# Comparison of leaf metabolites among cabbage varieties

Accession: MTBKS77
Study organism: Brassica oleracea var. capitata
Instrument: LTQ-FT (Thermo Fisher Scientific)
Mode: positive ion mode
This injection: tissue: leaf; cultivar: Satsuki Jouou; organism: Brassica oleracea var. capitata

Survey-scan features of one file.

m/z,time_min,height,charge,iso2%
597.487,41.77,1.5e4,-,-
541.615,41.77,1.5e4,-,-
1104.706,41.77,1.3e4,-,-
819.416,41.77,9.0e3,-,-
561.818,41.77,7.6e3,-,-
697.480,41.84,1.4e4,-,-
376.021,41.84,1.1e4,-,-
540.957,41.84,9.0e3,-,-
380.037,41.87,1.9e4,-,-
852.560,41.87,1.2e4,-,-
377.046,41.87,1.1e4,-,-
611.263,41.87,9.4e3,-,-
381.035,41.90,4.0e4,-,-
253.086,41.90,1.8e4,-,-
496.349,41.90,1.7e4,-,-
850.545,41.90,1.1e4,-,-
540.928,41.90,9.7e3,-,-
1142.661,41.90,8.7e3,-,-
308.000,41.93,2.6e4,-,-
669.448,41.93,1.1e4,-,-
315.093,41.96,1.6e4,-,-
341.250,41.96,1.2e4,-,-
343.266,41.96,1.1e4,-,-
1140.572,41.96,1.0e4,-,-
818.395,41.96,7.5e3,-,-
609.291,42.00,4.7e4,-,-
811.920,42.00,3.5e4,-,-
1219.778,42.00,1.1e4,-,-
835.517,42.00,1.0e4,-,-
779.507,42.00,9.0e3,-,-
311.994,42.00,8.8e3,-,-
469.347,42.00,8.0e3,-,-
382.029,42.03,2.8e4,-,-
327.271,42.03,1.6e4,-,-
629.379,42.03,1.1e4,-,-
640.287,42.03,7.9e3,-,-
759.572,42.03,7.2e3,-,-
309.997,42.06,2.2e4,-,-
249.206,42.06,2.0e4,-,-
1146.751,42.06,9.5e3,-,-
698.483,42.06,9.4e3,-,-
707.449,42.10,1.1e4,-,-
724.457,42.10,1.1e4,-,-
223.626,42.10,7.9e3,-,-
376.287,42.10,6.2e3,-,-
758.570,42.13,1.1e4,-,-
223.620,42.13,1.1e4,-,-
715.455,42.13,8.2e3,-,-
727.450,42.16,5.5e3,-,-
1495.705,42.19,1.6e4,-,-
714.506,42.23,9.8e3,-,-
555.175,42.23,6.8e3,-,-
266.232,42.26,3.2e4,-,-
308.000,42.26,2.0e4,-,-
725.475,42.26,1.2e4,-,-
710.473,42.26,9.7e3,-,-
780.556,42.26,8.8e3,-,-
727.331,42.26,8.3e3,-,-
235.165,42.26,8.2e3,-,-
235.036,42.36,4.1e4,-,-
339.345,42.36,1.5e4,-,-
522.355,42.36,1.3e4,-,-
1139.572,42.36,1.1e4,-,-
699.459,42.36,8.5e3,-,-
551.330,42.36,5.2e3,-,-
382.029,42.39,3.3e4,-,-
379.043,42.39,1.1e4,-,-
812.415,42.39,9.6e3,-,-
223.620,42.39,9.3e3,-,-
708.485,42.39,7.2e3,-,-
724.508,42.39,6.1e3,-,-
818.914,42.42,2.1e4,-,-
1102.620,42.42,1.1e4,-,-
378.018,42.42,8.7e3,-,-
266.227,42.42,7.7e3,-,-
811.439,42.42,7.0e3,-,-
541.281,42.46,4.0e4,-,-
641.270,42.46,1.4e4,-,-
555.174,42.46,1.3e4,-,-
537.149,42.46,1.2e4,-,-
612.289,42.46,8.6e3,-,-
376.052,42.46,7.8e3,-,-
728.366,42.49,1.1e4,-,-
610.211,42.49,7.5e3,-,-
1118.794,42.52,1.2e4,-,-
609.238,42.56,1.1e4,-,-
382.029,42.59,3.1e4,-,-
856.506,42.59,1.8e4,-,-
249.206,42.59,1.7e4,-,-
389.112,42.59,9.9e3,-,-
1134.745,42.59,9.6e3,-,-
266.232,42.62,3.7e4,-,-
725.494,42.62,3.6e4,-,-
309.997,42.62,2.5e4,-,-
697.480,42.62,1.6e4,-,-
810.454,42.62,1.1e4,-,-
1120.654,42.62,7.7e3,-,-
609.291,42.66,4.4e4,-,-
380.039,42.66,2.3e4,-,-
610.273,42.66,1.9e4,-,-
239.212,42.66,6.1e3,-,-
359.748,42.69,1.1e4,-,-
708.436,42.69,9.7e3,-,-
249.206,42.75,1.6e4,-,-
712.491,42.75,1.2e4,-,-
338.341,42.79,3.7e4,-,-
758.570,42.79,1.3e4,-,-
669.448,42.79,9.7e3,-,-
381.035,42.82,4.3e4,-,-
855.502,42.82,3.3e4,-,-
253.086,42.82,1.7e4,-,-
717.470,42.82,1.3e4,-,-
377.046,42.82,1.2e4,-,-
541.615,42.82,1.1e4,-,-
728.366,42.82,1.1e4,-,-
551.351,42.85,3.9e4,-,-
493.117,42.85,1.9e4,-,-
376.021,42.85,1.2e4,-,-
709.446,42.85,1.0e4,-,-
610.306,42.85,9.4e3,-,-
308.000,42.88,2.7e4,-,-
724.456,42.88,9.8e3,-,-
754.555,42.88,7.6e3,-,-
782.530,42.92,1.1e4,-,-
1119.766,42.92,9.8e3,-,-
782.554,42.92,9.7e3,-,-
855.481,42.92,7.9e3,-,-
855.451,42.92,7.0e3,-,-
1121.731,42.95,1.7e4,-,-
545.943,42.95,1.2e4,-,-
1315.736,42.95,1.2e4,-,-
934.636,42.95,1.1e4,-,-
311.994,42.95,8.2e3,-,-
469.348,42.95,6.7e3,-,-
224.185,42.98,1.1e4,-,-
782.588,42.98,6.5e3,-,-
266.232,43.02,3.7e4,-,-
381.035,43.02,3.4e4,-,-
308.000,43.02,2.3e4,-,-
605.381,43.02,1.2e4,-,-
812.418,43.02,1.2e4,-,-
552.355,43.02,1.1e4,-,-
540.622,43.02,1.0e4,-,-
1146.753,43.02,9.4e3,-,-
537.149,43.02,9.0e3,-,-
353.724,43.02,6.5e3,-,-
382.029,43.05,2.6e4,-,-
621.271,43.05,1.6e4,-,-
932.577,43.05,1.0e4,-,-
727.329,43.05,8.8e3,-,-
379.047,43.05,6.8e3,-,-
376.287,43.05,5.8e3,-,-
753.551,43.08,1.8e4,-,-
377.048,43.08,9.4e3,-,-
617.380,43.08,8.3e3,-,-
1123.716,43.12,2.8e4,-,-
378.018,43.12,1.4e4,-,-
810.955,43.12,9.4e3,-,-
780.556,43.12,8.3e3,-,-
327.271,43.15,2.0e4,-,-
556.173,43.15,1.1e4,-,-
707.450,43.15,1.1e4,-,-
739.454,43.15,8.2e3,-,-
833.472,43.15,7.7e3,-,-
249.206,43.18,1.8e4,-,-
539.624,43.18,1.1e4,-,-
726.344,43.22,9.8e3,-,-
695.465,43.25,3.1e4,-,-
380.040,43.25,2.2e4,-,-
1124.722,43.25,2.0e4,-,-
1104.703,43.25,1.3e4,-,-
343.266,43.25,7.8e3,-,-
847.534,43.28,1.7e4,-,-
727.510,43.28,1.6e4,-,-
1218.776,43.28,1.2e4,-,-
709.510,43.28,7.3e3,-,-
851.547,43.28,6.3e3,-,-
596.475,43.32,1.4e4,-,-
653.381,43.32,7.8e3,-,-
266.232,43.35,3.4e4,-,-
338.341,43.35,2.2e4,-,-
541.616,43.35,1.1e4,-,-
540.928,43.35,9.9e3,-,-
591.498,43.38,3.2e4,-,-
1124.753,43.38,9.7e3,-,-
707.493,43.38,8.9e3,-,-
915.604,43.41,1.7e4,1,-
378.018,43.41,1.0e4,-,-
1101.765,43.41,9.5e3,-,-
540.625,43.41,7.7e3,-,-
382.029,43.45,2.8e4,-,-
1123.716,43.45,2.5e4,-,-
253.086,43.45,1.4e4,-,-
610.305,43.45,1.0e4,-,-
754.554,43.45,1.0e4,-,-
1119.766,43.45,1.0e4,-,-
266.232,43.48,3.7e4,-,-
811.401,43.48,2.4e4,-,-
327.271,43.48,1.8e4,-,-
694.452,43.48,1.4e4,-,-
